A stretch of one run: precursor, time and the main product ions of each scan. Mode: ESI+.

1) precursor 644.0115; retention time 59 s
112.0504 / 38
135.0273 / 12
137.0453 / 13
139.0429 / 15
139.0845 / 13
152.0574 / 28
155.0819 / 18
168.0990 / 18
187.1140 / 18
192.0800 / 15
210.1130 / 16
214.1097 / 17
226.0793 / 18
250.1227 / 12
255.1426 / 18
312.1577 / 19
325.1423 / 16
444.2815 / 17
466.2228 / 15
481.1693 / 12
486.2138 / 17
497.1457 / 13
525.2260 / 13
596.1595 / 14
641.3337 / 100
641.3907 / 17
642.3398 / 47
644.0150 / 15

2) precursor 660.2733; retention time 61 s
84.0796 / 6
97.0295 / 11
115.0381 / 8
129.1045 / 8
132.1000 / 9
133.0487 / 6
144.1077 / 4
152.0556 / 10
187.0726 / 4
200.1280 / 21
210.1153 / 9
211.0568 / 10
218.1396 / 13
228.1220 / 11
229.0683 / 5
246.1333 / 100
247.1382 / 16
264.1438 / 16
278.1342 / 4
298.1717 / 4
315.9889 / 4
341.1436 / 5
353.1136 / 4
378.1762 / 15
470.2601 / 5
639.2616 / 5
642.2776 / 6
657.1510 / 4

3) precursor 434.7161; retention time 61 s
84.0438 / 65
84.0813 / 49
86.0606 / 52
86.0995 / 57
136.0604 / 50
148.0560 / 52
152.0547 / 58
161.0886 / 45
170.0449 / 40
173.0918 / 76
184.1080 / 43
185.0618 / 55
191.0765 / 43
195.0778 / 48
197.1027 / 39
203.0657 / 74
211.1214 / 59
214.1355 / 50
215.1349 / 43
234.0459 / 43
244.1325 / 100
245.1283 / 59
313.1556 / 55
319.1293 / 50
361.6836 / 66
368.8178 / 47
379.1782 / 48
402.2019 / 49

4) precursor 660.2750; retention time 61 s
97.0284 / 13
112.0492 / 15
115.0359 / 5
136.0611 / 6
152.0563 / 16
164.1055 / 9
173.0678 / 6
185.0953 / 6
200.1275 / 23
210.1158 / 7
218.1379 / 18
219.1432 / 5
226.1275 / 4
228.1232 / 9
240.9894 / 4
242.1105 / 5
246.1342 / 100
247.1364 / 18
264.1422 / 8
350.1804 / 4
378.1729 / 27
392.1299 / 5
396.1772 / 7
432.2181 / 7
492.2337 / 4
510.2010 / 6
513.2007 / 4
642.2441 / 6

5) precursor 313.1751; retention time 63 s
84.0421 / 42
84.0805 / 41
86.0964 / 100
110.0719 / 91
112.0475 / 63
116.0698 / 73
121.0673 / 64
127.0841 / 46
129.1016 / 87
141.1018 / 60
147.1146 / 57
151.0964 / 51
155.0805 / 60
157.0992 / 39
185.0733 / 46
187.1103 / 59
195.0888 / 62
207.1115 / 43
223.0771 / 43
226.1199 / 88
249.1407 / 88
252.1088 / 44
255.1457 / 45
261.0808 / 43
272.1794 / 50
279.9856 / 44
285.1672 / 46
287.0501 / 43

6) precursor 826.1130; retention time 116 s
85.0694 / 4
136.0642 / 4
188.0719 / 33
189.0658 / 3
205.0975 / 13
206.1067 / 3
210.1613 / 4
219.0584 / 5
234.1166 / 5
244.0963 / 3
252.0625 / 3
296.9884 / 3
315.0185 / 4
386.0059 / 3
413.1614 / 5
456.4465 / 4
468.3541 / 3
474.1647 / 4
477.9853 / 6
483.1071 / 3
486.5218 / 3
530.1807 / 4
618.7208 / 4
622.0257 / 100
623.0272 / 7
623.5715 / 3
644.0248 / 3
785.1501 / 3

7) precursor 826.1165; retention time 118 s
132.0816 / 2
146.0596 / 4
188.0703 / 33
189.0763 / 5
190.0753 / 2
205.0961 / 13
206.0955 / 4
622.0316 / 100
623.0359 / 12

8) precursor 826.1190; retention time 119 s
146.0581 / 3
188.0708 / 27
189.0706 / 5
205.0961 / 17
206.1011 / 4
540.0118 / 2
622.0291 / 100
622.1099 / 3
623.0335 / 19

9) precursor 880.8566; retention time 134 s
112.0503 / 29
136.0602 / 13
163.0604 / 15
258.1092 / 16
264.1473 / 13
286.1382 / 24
300.1250 / 15
343.1660 / 31
412.1819 / 20
429.2398 / 14
515.7498 / 13
517.7903 / 13
528.2252 / 13
599.2581 / 14
659.2743 / 18
659.7742 / 21
688.2102 / 13
702.8151 / 13
764.2861 / 14
775.0472 / 14
775.3218 / 15
787.8298 / 48
788.3156 / 17
788.8163 / 34
789.3225 / 19
800.5715 / 13
814.3870 / 19
880.8540 / 100

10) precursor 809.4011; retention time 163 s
141.0178 / 12
155.1198 / 11
183.1482 / 38
189.1302 / 14
205.0947 / 15
211.1431 / 20
226.1186 / 12
268.1683 / 17
270.1517 / 14
284.1246 / 13
369.2209 / 15
372.2399 / 11
397.2150 / 17
415.2332 / 36
416.2400 / 16
434.2096 / 18
484.2755 / 11
504.1114 / 19
563.2907 / 14
578.7896 / 11
626.3365 / 12
643.3603 / 16
653.7119 / 12
660.2936 / 13
660.8467 / 11
702.9120 / 14
789.3782 / 14
809.4061 / 100

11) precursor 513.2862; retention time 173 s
84.0425 / 22
120.0795 / 10
151.0437 / 7
159.0885 / 16
169.0910 / 10
171.1506 / 30
197.1011 / 8
198.1146 / 8
199.1482 / 13
209.0916 / 8
217.1378 / 14
227.1010 / 15
245.1134 / 100
246.1203 / 9
278.1678 / 8
291.1916 / 8
298.2193 / 9
298.7729 / 9
342.1809 / 38
343.1848 / 18
360.1237 / 7
373.1750 / 10
425.2142 / 9
427.2650 / 8
455.2627 / 28
456.2708 / 8
473.2966 / 10
486.2734 / 7

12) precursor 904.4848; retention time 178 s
86.0962 / 26
173.0934 / 23
284.1236 / 100
397.2059 / 39
429.1078 / 18
496.2802 / 28
575.3444 / 22
605.5787 / 23
625.3195 / 43
690.3597 / 44
690.8644 / 45
694.3363 / 55
714.0969 / 20
739.8934 / 38
740.3848 / 29
824.4489 / 69
825.4573 / 41
838.9337 / 84
839.9198 / 20
845.9196 / 18
846.4160 / 21
884.4463 / 32
892.0818 / 22
895.4691 / 32
895.5203 / 32
902.4741 / 23
902.9788 / 20
904.4808 / 69

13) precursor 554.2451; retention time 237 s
87.0537 / 2
102.0572 / 2
133.0647 / 2
221.1010 / 1
231.1212 / 2
262.9716 / 2
282.0359 / 2
296.8070 / 2
297.0977 / 2
343.0323 / 2
355.2642 / 2
359.2399 / 2
376.8674 / 2
397.7566 / 3
398.2912 / 2
433.2168 / 2
433.9774 / 1
445.1820 / 2
455.1898 / 2
518.1555 / 2
519.2411 / 3
535.5247 / 3
536.1778 / 1
536.2366 / 11
537.2421 / 3
537.3011 / 2
538.2480 / 2
554.2468 / 100

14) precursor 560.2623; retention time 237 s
180.9248 / 2
181.0614 / 2
233.0977 / 5
238.9972 / 2
243.1414 / 2
283.9132 / 3
295.2077 / 2
337.2532 / 3
343.8779 / 2
378.2107 / 3
379.9464 / 3
404.8842 / 3
414.8434 / 4
427.0771 / 2
428.8738 / 2
462.9821 / 2
489.2198 / 2
502.5280 / 3
506.2182 / 2
508.2219 / 2
516.1857 / 2
517.1769 / 2
524.2347 / 2
528.0660 / 3
547.8539 / 2
557.3316 / 2
558.2505 / 11
560.2629 / 100

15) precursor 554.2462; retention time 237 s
90.9759 / 2
120.0784 / 2
137.1090 / 1
155.0959 / 2
165.0638 / 2
190.0821 / 2
193.0949 / 2
206.9252 / 2
211.0434 / 2
223.1913 / 2
231.1228 / 2
245.0948 / 3
284.8443 / 2
340.1659 / 2
352.0849 / 2
377.0163 / 2
428.1877 / 2
440.9681 / 1
486.1156 / 2
500.1996 / 2
518.2194 / 5
519.2416 / 2
531.2973 / 2
536.2372 / 14
537.2414 / 3
538.2345 / 6
551.3215 / 2
554.2455 / 100

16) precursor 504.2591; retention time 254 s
86.0945 / 5
115.9984 / 4
157.1379 / 3
187.1449 / 5
188.9155 / 4
212.9241 / 4
219.9256 / 5
230.9643 / 6
234.8750 / 3
235.0669 / 6
278.9801 / 3
279.2333 / 4
279.8599 / 3
288.9447 / 5
307.1299 / 4
331.9843 / 2
368.9911 / 5
378.1828 / 5
388.9657 / 5
395.2080 / 3
404.2326 / 6
406.2759 / 7
421.0316 / 6
442.2599 / 4
447.2443 / 3
486.2570 / 18
487.2506 / 12
504.2629 / 100

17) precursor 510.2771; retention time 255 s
86.0624 / 5
117.9591 / 5
184.0735 / 5
184.1568 / 8
189.0429 / 4
193.0500 / 4
253.0989 / 8
268.9690 / 5
269.8753 / 6
279.1546 / 7
300.1141 / 4
309.1063 / 5
312.0930 / 7
326.8548 / 6
328.8821 / 4
334.8852 / 5
428.3713 / 5
430.2500 / 10
439.9435 / 4
440.9910 / 5
457.2557 / 4
474.2636 / 17
507.3073 / 5
510.2823 / 100

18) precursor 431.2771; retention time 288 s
112.0862 / 3
114.9046 / 2
129.1004 / 2
134.9383 / 2
147.0788 / 2
167.0207 / 2
169.0963 / 2
174.1315 / 3
184.1184 / 2
205.0209 / 2
206.9116 / 2
217.2782 / 2
225.0405 / 2
232.9024 / 2
240.1399 / 2
284.0844 / 1
306.8990 / 2
309.1690 / 2
323.0498 / 1
323.7478 / 3
330.1948 / 2
346.4167 / 2
355.2718 / 3
376.9931 / 2
393.2093 / 2
429.1669 / 2
429.2614 / 3
431.2768 / 100

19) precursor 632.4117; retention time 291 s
241.1964 / 2
245.1526 / 2
319.2408 / 2
337.2563 / 5
338.2605 / 2
355.2629 / 100
356.2663 / 33
357.2697 / 3
373.2738 / 21
374.2769 / 6
410.2610 / 3
428.2691 / 2
431.2792 / 13
432.2819 / 5
447.2413 / 18
448.2442 / 3
465.2523 / 25
466.2558 / 9
467.2577 / 3
483.2595 / 5
484.2677 / 2

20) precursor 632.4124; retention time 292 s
213.1631 / 2
337.2511 / 3
338.2562 / 2
355.2633 / 100
356.2658 / 26
357.2663 / 5
373.2715 / 24
374.2782 / 10
410.2599 / 2
428.2708 / 3
429.2306 / 4
431.2765 / 14
432.2799 / 3
437.2707 / 3
447.2440 / 18
448.2461 / 5
465.2513 / 27
466.2557 / 9
483.2582 / 8

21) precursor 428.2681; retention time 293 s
147.1152 / 3
159.1167 / 3
199.1462 / 4
213.1622 / 2
227.1781 / 2
245.1541 / 6
247.1678 / 2
255.2115 / 3
259.1696 / 3
337.2517 / 3
355.2635 / 100
356.2664 / 24
357.2713 / 5
373.2739 / 5
393.2098 / 2
411.2197 / 4
412.2249 / 2

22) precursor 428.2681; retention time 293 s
107.0859 / 2
119.0840 / 2
133.1015 / 3
145.1018 / 6
147.1163 / 4
159.1183 / 3
161.1310 / 2
199.1477 / 4
213.1626 / 5
227.1413 / 2
227.1799 / 3
241.1962 / 2
245.1530 / 4
247.1689 / 2
254.2042 / 3
259.1683 / 3
319.2416 / 3
337.2505 / 4
355.2630 / 100
356.2664 / 26
357.2697 / 5
373.2704 / 4
393.2089 / 3
411.2229 / 6
412.2236 / 4

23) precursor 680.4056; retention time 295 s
115.0842 / 4
167.0740 / 4
206.0924 / 3
232.8027 / 3
259.1684 / 5
337.2490 / 3
355.2623 / 100
356.2682 / 33
357.2704 / 6
369.2780 / 3
373.2777 / 29
374.2748 / 6
419.7708 / 6
428.2755 / 6
430.2690 / 3
431.2372 / 3
431.2798 / 7
437.2833 / 4
437.7820 / 4
447.2086 / 4
447.2483 / 15
448.2491 / 4
465.2536 / 9
466.2569 / 6
615.2107 / 3
623.4073 / 7
632.4140 / 5
651.3920 / 7

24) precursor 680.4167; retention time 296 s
173.1303 / 6
337.2601 / 8
347.0932 / 7
355.2610 / 100
356.2671 / 34
373.2754 / 49
374.2780 / 6
375.2849 / 10
391.1703 / 6
419.2607 / 10
428.7632 / 8
437.2736 / 11
447.2490 / 17
465.2526 / 30
573.2030 / 10
606.3591 / 6
610.1885 / 8
620.1523 / 6
624.4017 / 7
632.4102 / 6
632.9177 / 8
633.3958 / 8
647.7261 / 7
652.1001 / 7
653.3860 / 6
655.3554 / 6
660.4152 / 7
661.3953 / 8

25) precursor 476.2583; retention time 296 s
145.0954 / 4
181.0213 / 4
199.1552 / 8
225.1643 / 5
227.1472 / 5
228.1494 / 4
261.1855 / 6
299.0099 / 6
354.8755 / 5
355.2615 / 100
356.2682 / 21
357.2725 / 10
414.2530 / 5
429.2349 / 11
431.2645 / 8
432.2870 / 11
433.2765 / 7
435.1705 / 5
447.2411 / 40
447.7480 / 5
448.2448 / 9
449.0121 / 4
449.2380 / 10
465.2526 / 80
466.2536 / 22
467.2524 / 7
473.3120 / 4
474.2960 / 6

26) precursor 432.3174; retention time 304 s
78.9835 / 54
144.9928 / 56
163.1499 / 72
175.0921 / 61
175.1457 / 70
186.9452 / 54
191.1301 / 100
203.1427 / 60
215.1820 / 70
224.1155 / 54
231.2089 / 56
234.9492 / 47
250.1440 / 63
292.1900 / 67
295.0770 / 49
295.9297 / 67
299.0671 / 67
304.1925 / 58
309.2847 / 79
321.2523 / 60
322.2538 / 42
327.0370 / 58
334.0124 / 95
335.0921 / 81
339.2713 / 56
413.2630 / 96
430.2585 / 39
430.3248 / 46

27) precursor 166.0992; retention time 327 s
76.9257 / 4
84.9595 / 100
85.9619 / 5
102.9691 / 6
120.0818 / 15
124.0849 / 16
164.0938 / 7

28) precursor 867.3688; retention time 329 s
84.0463 / 10
86.0990 / 8
90.9752 / 7
116.0730 / 7
155.0803 / 6
200.9540 / 11
209.0869 / 8
226.1147 / 5
228.1243 / 6
252.1550 / 5
276.1481 / 7
284.0639 / 7
298.1447 / 6
359.1526 / 6
369.2161 / 6
437.1887 / 16
453.1694 / 100
454.1723 / 23
454.9314 / 7
455.1499 / 6
470.7687 / 10
516.1182 / 6
544.9672 / 7
581.3599 / 8
640.7610 / 5
689.8997 / 7
733.8957 / 7
803.4275 / 7

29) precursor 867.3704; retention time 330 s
105.0625 / 8
155.0788 / 7
196.1177 / 8
197.1245 / 8
203.0944 / 8
267.1161 / 7
285.1071 / 8
292.1411 / 8
294.1525 / 8
308.9964 / 9
309.0562 / 7
310.2406 / 8
411.1614 / 7
418.7197 / 9
437.1961 / 11
453.1645 / 100
454.1686 / 30
455.1671 / 13
455.2715 / 9
457.1469 / 8
556.8000 / 7
630.3311 / 8
712.4286 / 8
738.5028 / 8
745.9300 / 9
779.9575 / 9
822.4673 / 7
823.0974 / 7

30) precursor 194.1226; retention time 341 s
98.9869 / 3
101.9417 / 5
102.9918 / 4
105.0430 / 3
107.0491 / 32
108.0557 / 6
109.0544 / 4
117.0333 / 4
135.0435 / 100
136.0468 / 16
136.9187 / 4
137.1099 / 2
150.1055 / 4
155.9724 / 5

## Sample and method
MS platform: maXis
Preparation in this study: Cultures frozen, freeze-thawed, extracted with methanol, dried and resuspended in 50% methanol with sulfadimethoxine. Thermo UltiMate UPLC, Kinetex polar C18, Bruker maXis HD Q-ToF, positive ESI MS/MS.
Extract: methanol
Run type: medium control
Strain: Lactobacillus gasseri EX336960VC06
Method: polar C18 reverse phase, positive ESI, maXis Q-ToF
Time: 72 h anaerobic incubation
Medium: fecal culture medium with bile salts
Project: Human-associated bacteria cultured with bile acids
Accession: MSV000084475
